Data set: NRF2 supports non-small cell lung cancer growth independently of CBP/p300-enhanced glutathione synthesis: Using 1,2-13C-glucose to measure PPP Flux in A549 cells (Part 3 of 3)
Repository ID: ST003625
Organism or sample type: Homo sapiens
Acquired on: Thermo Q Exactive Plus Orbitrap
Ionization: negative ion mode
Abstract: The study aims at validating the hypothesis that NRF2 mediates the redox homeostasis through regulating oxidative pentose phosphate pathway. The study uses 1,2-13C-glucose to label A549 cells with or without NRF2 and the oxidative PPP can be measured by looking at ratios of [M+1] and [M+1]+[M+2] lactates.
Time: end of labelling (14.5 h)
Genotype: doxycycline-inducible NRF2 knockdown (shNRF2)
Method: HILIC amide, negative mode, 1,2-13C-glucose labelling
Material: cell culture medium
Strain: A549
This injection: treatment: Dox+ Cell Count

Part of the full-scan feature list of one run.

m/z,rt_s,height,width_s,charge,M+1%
588.232,58,1.0e5,3,-,-
217.042,58,8.4e4,2,-,-
226.007,58,7.4e4,2,-,-
315.058,58,1.1e6,3,1,21
299.026,58,9.5e5,4,-,-
301.238,58,5.4e5,3,1,27
359.048,58,3.0e5,2,-,-
298.239,58,2.4e5,3,-,-
355.158,58,1.5e5,2,-,-
226.024,58,1.4e5,2,-,-
263.202,58,1.1e5,3,-,-
194.996,58,8.4e4,1,-,-
172.141,58,8.1e4,2,-,-
224.027,58,1.5e6,3,-,-
225.025,58,1.2e6,3,-,-
299.044,58,1.0e6,3,1,15
237.149,58,7.6e5,3,1,12
277.144,58,6.8e5,3,1,25
171.102,58,5.3e5,4,-,-
375.024,58,3.2e5,3,-,-
389.291,58,3.1e5,2,-,-
211.133,58,2.4e5,3,-,-
353.210,58,2.2e5,3,-,-
203.110,58,2.1e5,2,-,-
346.872,58,2.0e5,3,-,-
127.075,58,1.9e5,5,-,-
235.134,58,1.9e5,2,-,-
433.012,58,1.7e5,2,-,-
301.023,58,1.7e5,4,-,-
482.783,58,1.6e5,4,-,-
197.092,58,1.5e5,2,-,-
209.118,58,1.5e5,3,-,-
299.081,58,1.4e5,3,-,-
176.842,58,1.2e5,6,-,-
99.924,58,1.2e5,6,-,-
183.102,58,1.1e5,2,-,-
191.107,58,1.0e5,2,-,-
294.982,58,1.0e5,8,-,-
298.046,59,1.6e6,2,-,-
166.014,59,3.4e5,8,-,-
285.065,59,2.4e5,2,-,-
95.980,59,2.4e5,2,-,-
145.050,59,2.1e5,5,-,-
303.013,59,1.9e5,8,-,-
88.969,59,1.8e5,3,-,-
323.189,59,1.5e5,3,-,-
311.259,59,1.1e5,5,-,-
137.966,59,8.9e4,4,-,-
373.045,59,1.3e6,5,1,31
207.012,59,6.3e5,3,-,-
158.060,59,4.4e5,3,-,-
317.212,59,3.9e5,3,-,-
492.181,59,2.2e5,4,-,-
378.053,59,1.8e5,2,-,-
118.926,59,1.8e5,8,-,-
197.154,59,1.4e5,7,-,-
127.039,59,9.6e4,4,-,-
137.985,59,7.6e4,2,-,-
101.023,59,1.1e6,4,-,-
390.204,59,2.7e5,2,1,28
387.229,59,1.6e5,2,-,-
178.841,59,1.6e5,4,-,-
197.118,59,1.4e5,2,-,-
177.091,59,1.0e5,3,-,-
213.185,60,3.7e5,6,-,-
305.082,60,1.9e5,3,-,-
433.317,60,1.7e5,3,-,-
180.839,60,8.8e4,3,-,-
173.957,60,8.2e4,6,-,-
309.205,60,7.5e4,2,-,-
267.197,60,7.1e4,5,-,-
179.037,60,8.6e5,21,-,-
277.181,60,7.8e5,3,1,23
117.927,60,7.2e5,9,-,-
445.200,60,1.7e5,3,-,-
299.223,60,1.6e5,3,-,-
152.034,60,1.4e5,3,-,-
160.934,60,1.4e5,8,-,-
171.873,60,1.1e5,4,-,-
166.022,60,1.1e5,9,-,-
337.025,60,9.8e4,3,-,-
110.024,60,8.4e4,7,-,-
144.110,60,7.2e4,2,-,-
333.220,60,3.9e5,3,-,-
69.008,60,3.6e5,45,-,-
448.174,60,2.3e5,2,-,-
335.217,60,1.2e5,3,-,-
593.130,60,1.2e5,3,-,-
229.208,60,1.1e5,3,-,-
421.156,60,8.5e4,2,-,-
454.052,60,2.6e5,3,-,-
309.171,60,2.1e5,7,-,-
249.149,60,2.1e5,2,-,-
105.045,60,8.8e4,5,-,-
195.102,60,7.7e4,3,-,-
119.034,61,1.8e6,15,-,-
239.092,61,1.6e5,3,-,-
295.228,61,1.6e5,4,-,-
167.043,61,1.3e5,3,-,-
304.079,61,1.1e5,3,-,-
198.113,61,1.1e5,3,-,-
211.170,61,1.0e5,13,-,-
125.899,61,9.9e4,5,-,-
151.112,61,9.5e4,2,-,-
346.260,61,7.8e4,7,-,-
138.019,61,9.0e5,3,-,-
199.170,61,9.0e5,4,-,-
248.846,61,5.4e5,7,-,-
208.934,61,4.0e5,8,-,-
169.876,61,2.5e5,13,-,-
162.055,61,2.3e5,4,-,-
316.187,61,1.6e5,2,-,-
505.135,61,1.5e5,3,-,-
326.140,61,1.4e5,3,-,-
95.951,61,8.5e4,7,-,-
439.999,61,8.2e4,2,-,-
120.055,61,8.2e4,9,-,-
149.008,61,8.6e5,3,-,-
199.006,61,3.1e5,3,-,-
155.070,61,2.5e5,8,-,-
508.109,61,9.5e4,3,-,-
269.212,61,1.2e6,3,1,17
226.061,61,7.7e5,3,-,-
211.046,61,7.5e5,3,-,-
263.165,61,7.3e5,3,-,-
208.046,61,1.9e5,3,-,-
255.196,61,1.4e5,2,-,-
449.312,61,1.3e5,3,-,-
150.008,61,1.3e5,2,-,-
158.988,61,8.7e4,4,-,-
341.160,61,8.0e4,4,-,-
255.087,61,7.7e4,5,-,-
121.028,62,1.0e6,2,-,-
243.036,62,3.3e5,3,-,-
248.080,62,2.4e5,3,-,-
137.023,62,2.3e5,3,-,-
287.044,62,2.3e5,3,-,-
301.005,62,1.7e5,5,-,-
121.943,62,7.9e4,6,-,-
116.970,62,7.8e4,2,-,-
242.038,62,4.6e5,2,-,-
301.060,62,2.1e5,3,-,-
84.950,62,1.6e5,3,-,-
171.011,62,7.9e4,3,-,-
447.134,62,7.7e5,3,1,24
151.039,62,7.5e5,1,1,8
380.033,62,6.2e5,3,1,24
135.044,62,5.4e5,3,-,-
315.229,62,4.0e5,3,1,18
82.953,62,4.0e5,3,-,-
353.014,62,2.2e5,3,-,-
253.123,62,1.6e5,2,-,-
264.169,62,1.4e5,3,-,-
304.035,62,1.3e5,3,-,-
408.224,62,1.1e5,4,-,-
173.003,62,1.1e5,7,-,-
359.048,62,1.0e5,2,-,-
151.024,62,9.7e4,2,-,-
159.065,62,4.5e5,4,-,-
144.044,62,3.9e5,4,-,-
339.904,62,2.5e5,19,-,-
253.144,62,2.3e5,3,-,-
405.249,62,2.0e5,3,-,-
209.968,62,1.7e5,3,-,-
236.105,62,1.6e5,3,-,-
277.015,62,1.5e5,3,-,-
154.946,62,1.5e5,9,-,-
301.213,62,1.3e5,3,-,-
180.033,62,1.3e5,2,-,-
355.011,62,1.2e5,3,-,-
318.204,62,1.1e5,3,-,-
497.167,62,7.1e4,2,-,-
96.959,63,7.4e5,3,-,-
356.172,63,4.4e5,3,-,-
213.055,63,2.0e5,2,-,-
257.176,63,1.4e5,3,-,-
221.154,63,1.3e5,3,-,-
136.015,63,1.0e5,2,-,-
167.931,63,9.1e4,3,-,-
532.028,63,8.6e4,2,-,-
150.001,63,1.9e5,3,-,-
272.883,63,1.1e5,5,-,-
381.205,63,7.1e4,2,-,-
193.086,63,1.1e5,2,-,-
329.152,63,9.4e4,2,-,-
146.024,63,9.0e4,6,-,-
172.141,63,8.7e4,6,-,-
449.150,63,7.9e4,4,-,-
249.100,64,5.3e5,6,-,-
383.176,64,2.7e5,3,-,-
446.172,64,2.4e5,3,1,24
180.102,64,2.0e5,3,-,-
241.181,64,1.8e5,3,1,26
311.223,64,1.8e5,5,-,-
195.905,64,1.7e5,7,-,-
456.031,64,1.2e5,3,-,-
164.034,64,9.7e4,3,-,-
441.301,64,9.4e4,3,-,-
137.034,64,9.3e4,5,-,-
256.961,64,8.4e4,5,-,-
